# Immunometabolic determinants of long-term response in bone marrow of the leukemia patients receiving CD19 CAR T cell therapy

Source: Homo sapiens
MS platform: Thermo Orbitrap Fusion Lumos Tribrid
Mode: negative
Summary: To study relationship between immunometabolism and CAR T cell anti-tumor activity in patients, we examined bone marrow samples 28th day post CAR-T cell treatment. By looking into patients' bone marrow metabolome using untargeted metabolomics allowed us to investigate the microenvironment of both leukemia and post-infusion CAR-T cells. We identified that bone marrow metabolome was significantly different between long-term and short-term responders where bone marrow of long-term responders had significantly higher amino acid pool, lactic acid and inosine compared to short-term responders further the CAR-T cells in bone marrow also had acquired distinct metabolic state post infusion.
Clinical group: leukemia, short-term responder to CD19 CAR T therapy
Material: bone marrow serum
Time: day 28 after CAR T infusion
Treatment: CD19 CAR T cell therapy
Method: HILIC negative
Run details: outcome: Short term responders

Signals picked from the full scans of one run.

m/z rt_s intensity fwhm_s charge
335.0337 440 5.9e5 6 -
76.2571 440 5.1e5 6 -
96.7584 440 4.0e5 6 -
619.0217 440 2.5e5 6 -
124.0016 440 2.0e5 8 -
322.0837 440 1.8e5 5 -
178.2971 441 8.2e5 2 -
417.0372 441 5.2e5 6 -
82.0033 441 4.1e5 7 -
362.9820 441 3.3e5 7 -
280.9787 441 3.1e5 7 -
70.3390 441 2.7e5 6 -
139.2352 441 2.5e5 7 -
499.0396 441 2.3e5 6 -
117.2596 441 1.8e5 6 -
455.0140 442 8.2e5 6 -
139.0265 442 8.1e5 2 -
209.0042 442 5.9e5 7 -
253.0306 442 4.6e5 7 -
537.0168 442 4.4e5 6 -
76.2557 442 4.3e5 6 -
96.7564 442 3.8e5 6 -
319.0384 442 3.4e5 5 -
70.3378 442 3.1e5 6 -
401.0414 442 2.3e5 6 -
117.2573 442 2.2e5 6 -
107.0350 442 1.6e5 3 -
141.2474 442 4.7e5 5 -
140.7882 442 4.2e5 6 -
181.0604 442 3.5e5 13 -
172.0311 442 1.8e5 9 -
79.4508 442 1.4e5 3 -
206.0104 443 1.3e6 2 -
370.0169 443 6.5e5 2 -
155.0326 443 5.7e5 7 -
452.0201 443 5.2e5 2 -
127.9964 443 9.8e4 3 -
238.0932 443 1.2e6 6 1
261.0592 443 8.0e5 10 -
141.0326 443 6.4e5 7 -
153.0170 443 4.4e5 10 -
179.0606 443 3.1e5 9 -
120.0384 443 1.8e5 3 -
403.0833 444 4.0e5 9 -
322.0835 444 1.4e5 2 -
91.0286 444 9.4e4 5 -
283.0410 444 1.4e5 2 -
116.0354 444 9.5e4 4 -
201.0380 445 5.1e5 5 -
299.0987 445 1.1e5 2 -
119.0170 445 7.7e5 3 -
293.0491 445 3.1e5 15 -
375.1791 445 9.8e4 4 -
223.0823 445 8.7e4 63 -
146.0456 446 1.6e5 2 -
121.0295 446 1.5e5 6 -
440.9982 446 9.7e4 5 -
276.9917 447 1.6e5 5 -
129.0385 447 1.6e5 2 -
452.1349 447 1.1e5 5 -
308.0987 447 5.1e5 4 1
374.0448 447 3.4e5 3 -
292.0415 447 3.3e5 4 -
456.0480 447 2.7e5 3 -
358.9950 447 1.5e5 5 -
538.0512 447 1.4e5 3 -
620.0553 447 9.2e4 2 -
211.0823 447 9.0e4 2 -
294.0514 448 1.2e5 3 -
272.0690 449 9.7e4 2 -
117.0194 450 1.3e6 2 -
143.0261 450 8.8e5 3 1
123.0485 450 7.6e5 2 -
391.0451 450 6.6e5 2 1
473.0481 450 3.8e5 2 -
475.0577 450 3.3e5 2 -
260.0234 450 2.7e5 3 -
555.0516 450 1.6e5 2 -
202.0415 450 1.2e5 3 -
221.0044 450 1.2e5 3 -
472.0419 450 1.1e5 4 -
282.0053 450 1.1e5 3 -
94.9806 451 2.2e5 8 -
180.0336 451 1.2e5 5 -
235.1214 451 1.2e5 21 -
119.0350 452 7.5e5 6 -
633.0365 452 6.2e5 5 -
201.0380 452 2.5e5 3 -
276.9917 452 1.6e5 5 -
291.0075 452 1.4e5 5 -
373.0105 452 1.3e5 5 -
223.0331 452 9.8e4 6 -
352.2130 452 9.2e4 19 -
455.0139 452 7.5e4 4 -
102.0559 453 2.3e5 2 -
715.0397 453 2.3e5 4 1
440.9982 453 1.1e5 4 -
184.0591 454 3.7e5 4 -
177.0405 454 2.0e5 16 -
201.0200 454 1.4e5 5 -
358.9950 454 1.3e5 5 -
430.0684 454 1.0e5 3 -
362.9820 454 1.0e5 6 -
348.0654 454 9.6e4 3 -
120.0165 454 8.4e4 19 -
512.0716 454 7.7e4 3 -
102.0560 454 5.1e5 3 1
221.1547 454 1.6e5 22 -
105.0193 454 1.6e5 3 -
196.0614 454 1.4e5 10 -
85.0295 454 1.4e5 10 -
303.0339 454 1.2e5 5 -
117.0013 454 9.6e4 22 -
145.0505 455 8.9e4 3 -
203.0475 455 1.4e6 2 -
309.0421 455 1.1e6 2 -
389.0353 455 9.5e5 4 1
265.0780 455 9.1e5 2 -
287.0601 455 6.9e5 2 -
215.0327 455 5.7e5 23 1
391.0451 455 4.5e5 2 -
143.0261 455 4.3e5 2 -
473.0482 455 2.6e5 2 -
158.9391 455 1.8e5 17 -
555.0513 455 1.3e5 2 -
472.0420 455 8.7e4 4 -
221.0044 456 4.1e5 3 -
199.0225 456 1.3e5 2 -
187.0725 456 1.3e5 4 -
99.0087 456 1.1e5 20 -
116.0717 457 2.9e5 50 -
303.0076 457 2.6e5 3 -
385.0107 457 1.4e5 3 -
467.0137 457 1.0e5 2 -
119.0349 457 3.8e5 74 -
280.9974 457 1.7e5 8 -
222.0303 457 1.7e5 8 -
119.0170 458 1.4e6 13 -
194.9886 458 1.1e6 20 1
551.0329 458 7.4e5 8 -
221.0667 458 5.7e5 4 1
127.0013 458 4.1e5 14 -
323.0445 458 2.4e5 6 1
303.0699 458 1.8e5 4 -
303.0339 458 1.4e5 4 -
201.0200 458 1.3e5 8 -
101.0020 458 8.9e4 18 -
219.0151 458 8.0e4 9 -
305.0387 458 7.4e4 4 -
141.0133 458 4.1e5 13 -
143.9912 458 2.6e5 18 -
633.0365 458 2.5e5 8 -
715.0397 458 8.3e4 6 1
129.0193 459 1.6e5 19 -
283.0798 460 1.8e5 32 -
154.9961 460 7.8e4 23 -
199.9693 460 3.3e5 3 -
261.0285 460 2.9e5 4 -
221.9512 460 1.6e5 3 -
303.9544 460 1.5e5 3 -
307.0323 460 9.9e4 5 -
385.9578 460 7.7e4 3 -
110.0247 461 2.4e5 5 -
145.0505 461 1.2e5 3 -
139.1108 461 9.3e4 6 -
185.0568 461 1.1e5 3 -
146.9659 462 1.5e5 6 -
102.0098 463 1.0e5 2 -
93.0094 463 7.5e4 2 -
111.0200 463 1.1e6 3 1
115.0513 463 1.8e5 3 -
197.0544 463 1.3e5 4 -
243.0623 463 7.9e4 3 -
362.9820 465 1.1e5 18 -
270.0619 467 2.0e5 3 1
213.0171 467 1.3e5 16 -
201.1245 467 1.0e5 4 -
135.0299 468 3.7e5 9 1
158.9391 468 1.7e5 34 -
156.9909 468 1.0e5 62 -
131.0350 469 2.9e5 3 1
248.9604 469 1.5e5 19 -
235.0200 469 1.3e5 3 -
317.0232 469 1.0e5 2 -
197.9632 472 1.4e5 13 -
231.0486 472 1.7e5 5 -
146.9659 473 3.3e5 11 -
234.0232 473 8.2e4 5 -
254.9610 473 2.4e5 18 -
440.9494 473 1.5e5 11 1
276.9429 473 1.2e5 11 -
259.0128 473 8.4e4 5 -
174.0020 473 7.7e4 14 -
522.9526 473 7.3e4 11 1
358.9462 474 2.2e5 11 1
292.8915 474 1.5e5 10 -
314.9281 474 1.2e5 11 1
123.9020 474 8.5e4 49 -
196.0728 474 1.6e5 5 -
319.0671 474 8.3e4 4 -
235.0200 475 7.5e4 3 -
149.0455 476 5.7e5 9 1
131.0349 476 3.8e5 5 1
294.0572 476 1.8e5 5 -
376.0603 476 1.6e5 4 1
132.0665 476 1.1e5 5 -
458.0637 476 1.0e5 5 -
212.0540 477 1.3e6 5 1
187.1088 477 5.2e5 4 1
283.0911 477 3.7e5 3 1
302.1222 477 1.7e5 4 1
173.0091 477 1.7e5 3 -
215.0283 477 1.2e5 3 -
188.0096 477 9.3e4 5 -
466.1288 477 8.9e4 5 -
220.1190 477 1.5e6 4 1
146.0822 477 1.1e6 4 1
241.0806 477 4.4e5 4 1
226.0391 477 4.0e5 4 -
128.0353 477 2.8e5 5 -
310.1145 477 2.0e5 4 1
167.0132 477 1.5e5 7 -
250.0752 477 1.2e5 3 -
291.1563 477 1.1e5 3 -
317.0209 478 8.3e5 3 1
155.0018 478 5.3e5 45 1
208.0646 478 4.4e5 3 -
256.9997 478 4.2e5 3 1
179.0561 478 2.6e5 7 -
268.1038 478 1.9e5 4 -
304.0163 478 1.5e5 5 -
245.9837 478 1.4e5 4 -
184.0283 478 1.1e5 3 -
120.0165 478 1.1e5 5 -
226.0752 478 1.0e5 3 -
147.0299 478 1.0e5 4 -
117.0013 478 9.7e4 6 -
249.1457 478 8.1e4 3 -
121.0444 479 8.6e5 5 1
179.0381 479 6.9e5 5 -
94.9806 479 6.5e5 8 -
89.0436 479 5.3e5 4 1
135.0299 479 5.1e5 9 1
334.0498 479 4.2e5 5 1
199.0700 479 3.5e5 4 1
96.9762 479 3.3e5 10 -
262.0055 479 3.1e5 4 -
416.0531 479 2.8e5 5 1
252.0465 479 2.8e5 5 1
117.0193 479 2.7e5 7 -
166.9837 479 1.4e5 5 -
76.9700 479 1.3e5 7 -
178.9838 479 1.3e5 9 -
105.0193 479 1.3e5 7 -
285.9998 479 1.2e5 6 -
363.0764 479 1.1e5 4 -
266.0883 479 8.8e4 4 -
145.0618 479 8.7e4 6 -
445.0797 479 8.6e4 4 -
77.0546 479 8.1e4 5 -
498.0564 479 8.0e4 5 -
147.0663 479 7.8e4 7 -
196.9943 479 1.3e6 9 1
154.9474 479 7.8e5 13 -
167.0210 479 5.0e5 3 -
221.0307 479 4.3e5 7 -
174.9542 479 3.2e5 10 -
173.9575 479 3.1e5 11 1
232.9790 479 3.0e5 5 -
197.9939 479 1.0e5 10 -
155.9469 479 8.6e4 7 -
139.0262 479 8.2e4 14 -
241.0919 480 5.3e5 4 1
283.1029 480 3.2e5 4 -
405.0984 480 1.3e5 3 -
323.0950 480 8.8e4 4 -
130.0621 481 1.1e6 3 1
365.1168 481 3.2e5 3 1
436.1653 481 2.9e5 3 -
112.0516 481 1.3e5 4 -
242.0759 481 9.3e4 4 -
294.0683 482 3.9e5 4 1
186.0884 482 3.2e5 4 1
376.0716 482 3.1e5 4 1
72.9931 482 2.6e5 74 1
188.0208 482 2.2e5 4 -
447.1202 482 1.8e5 3 -
458.0751 482 1.5e5 4 1
215.0396 482 1.3e5 3 -
339.1399 482 1.0e5 3 -
341.0723 482 8.8e4 3 -
236.9528 484 1.5e5 8 -
387.0264 484 4.2e5 6 1
194.9886 484 2.6e5 18 -
469.0296 485 1.2e5 6 -
197.9632 485 8.3e4 7 -
276.9429 486 1.7e5 7 -
116.9724 486 1.6e5 6 -
418.9132 486 8.3e4 6 -
358.8919 486 8.1e4 6 -
254.9611 487 3.0e5 7 -
146.9659 487 2.9e5 7 -
358.9462 487 2.4e5 6 1
314.9282 487 2.0e5 6 -
440.9495 487 1.2e5 6 -
336.9099 487 1.1e5 6 -
336.9643 487 9.9e4 6 -
255.0963 488 1.1e5 3 -
173.0931 489 6.0e5 4 1
230.0647 489 1.8e5 9 -
446.0639 489 1.2e5 5 -
214.0333 489 1.1e5 8 1
282.0571 489 3.9e5 8 1
364.0604 489 2.6e5 8 1
314.1335 489 1.6e5 3 -
178.0067 489 9.5e4 9 -
176.0096 490 3.2e5 8 -
298.1144 490 2.4e5 6 -
423.0978 490 2.0e5 4 1
203.0285 490 7.5e5 7 1
119.0542 490 6.3e5 5 1
341.0943 490 4.0e5 5 1
400.1316 490 3.5e5 4 -
287.0103 490 2.6e5 4 -
482.1348 490 1.7e5 3 -
311.6661 490 1.4e5 3 2
398.1271 490 1.0e5 3 -
196.0283 490 8.4e4 6 -
257.0868 491 3.9e5 3 1
267.1098 491 3.0e5 4 1
334.0633 491 2.4e5 5 1
121.0295 491 2.4e5 54 -
369.9937 491 2.3e5 5 1
351.9831 491 1.4e5 5 1
256.0858 491 1.3e5 4 -
116.0466 491 9.9e4 3 -
316.0526 491 9.0e4 6 -
198.0496 491 7.7e4 4 -
409.1320 491 1.1e5 3 -
268.0915 492 4.5e5 3 1
127.0513 492 1.0e6 4 1
209.0543 492 4.1e5 3 1
350.0948 492 1.4e5 3 -
291.0575 492 1.2e5 3 -
163.0248 492 8.8e4 11 -
165.0193 493 4.9e5 5 -
132.0666 494 1.7e5 3 -
232.9750 494 8.3e4 15 -
377.0858 495 5.0e5 4 1
460.1677 495 2.1e5 4 1
314.9282 495 1.7e5 5 1
423.1125 495 1.2e5 3 -
336.9099 495 9.0e4 5 -
341.1090 496 1.1e6 4 1
401.1303 496 2.2e5 3 1
404.1048 496 1.1e5 4 -
336.9643 496 8.7e4 4 -
483.1336 496 7.5e4 4 -
245.0432 497 2.0e5 4 -
215.0648 497 1.5e5 4 -
305.0232 498 4.4e5 14 -
178.9838 498 7.6e4 15 -
156.0278 498 1.1e6 4 1
154.9474 498 8.8e5 11 -
196.9943 498 8.5e5 14 -
121.0444 498 6.3e5 4 1
182.0319 498 5.1e5 13 1
215.0327 498 3.8e5 13 1
191.0562 498 3.7e5 11 1
320.0341 498 3.3e5 4 -
303.0053 498 2.6e5 3 -
402.0372 498 2.5e5 4 -
387.0264 498 2.3e5 14 1
247.9898 498 1.8e5 3 -
238.0309 498 1.7e5 4 -
252.9786 498 1.6e5 13 -
171.0387 498 1.2e5 4 -
242.9839 498 1.1e5 3 -
278.0005 498 1.0e5 11 -
293.1144 498 9.5e4 3 -
197.9939 498 8.8e4 12 -
484.0406 498 8.7e4 4 -
339.2000 498 8.0e4 33 -
145.0142 499 1.3e6 3 1
208.9346 499 1.0e6 12 -
101.0244 499 8.6e5 4 1
256.9907 499 6.6e5 3 1
351.1111 499 6.2e5 2 2
116.9285 499 5.4e5 30 -
250.9816 499 4.2e5 13 -
286.9120 499 4.1e5 14 -
210.9314 499 4.0e5 13 -
173.9575 499 3.9e5 11 1
232.9790 499 3.6e5 8 -
278.9727 499 2.2e5 3 -
311.1688 499 2.0e5 31 -
194.9059 499 1.9e5 21 -
288.9089 499 1.8e5 14 -
154.9656 499 1.7e5 4 -
325.1844 499 1.6e5 33 1
